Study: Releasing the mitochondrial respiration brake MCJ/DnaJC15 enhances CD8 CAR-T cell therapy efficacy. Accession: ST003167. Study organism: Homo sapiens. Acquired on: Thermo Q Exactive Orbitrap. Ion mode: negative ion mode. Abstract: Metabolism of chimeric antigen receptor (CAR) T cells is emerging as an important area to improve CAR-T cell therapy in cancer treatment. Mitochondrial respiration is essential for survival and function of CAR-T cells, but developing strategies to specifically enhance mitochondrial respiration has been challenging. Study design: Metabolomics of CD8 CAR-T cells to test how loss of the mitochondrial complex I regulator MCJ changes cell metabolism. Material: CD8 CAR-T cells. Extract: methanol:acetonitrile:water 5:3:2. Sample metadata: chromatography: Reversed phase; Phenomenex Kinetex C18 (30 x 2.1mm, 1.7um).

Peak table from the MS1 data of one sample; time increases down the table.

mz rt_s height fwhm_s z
115.926 37 3.3e3 8 -
307.194 37 3.2e3 4 -
170.938 37 2.9e3 4 -
715.169 37 2.8e3 12 -
171.065 37 2.6e3 21 -
153.029 37 2.3e3 15 -
115.883 37 2.2e3 26 -
238.968 37 2.0e3 4 -
130.081 37 5.6e3 5 -
284.877 37 4.3e3 9 -
213.185 37 3.1e3 7 -
139.014 37 1.8e3 3 -
142.928 38 2.2e3 10 -
135.897 38 1.9e3 3 -
187.097 39 6.0e3 8 -
131.083 39 5.4e3 7 -
222.840 39 5.1e3 10 -
341.174 39 3.5e3 5 -
453.271 39 3.2e3 10 -
373.010 39 2.2e3 5 -
420.250 39 2.1e3 8 -
231.869 39 1.8e3 10 -
127.075 39 1.7e3 5 -
407.265 40 5.4e3 12 -
118.925 40 3.8e3 11 -
157.050 40 1.6e3 5 -
163.060 40 4.2e3 11 -
145.031 40 2.8e3 16 -
112.054 40 2.1e3 4 -
151.050 40 1.7e3 5 -
199.850 40 1.6e3 4 -
270.798 41 5.2e3 17 -
113.047 41 4.4e3 13 -
172.097 41 2.9e3 6 -
263.097 41 2.3e3 5 -
141.029 41 2.1e3 10 -
171.946 41 2.1e3 5 -
272.795 41 1.8e3 4 -
135.049 41 5.9e3 17 -
747.478 41 5.7e3 10 -
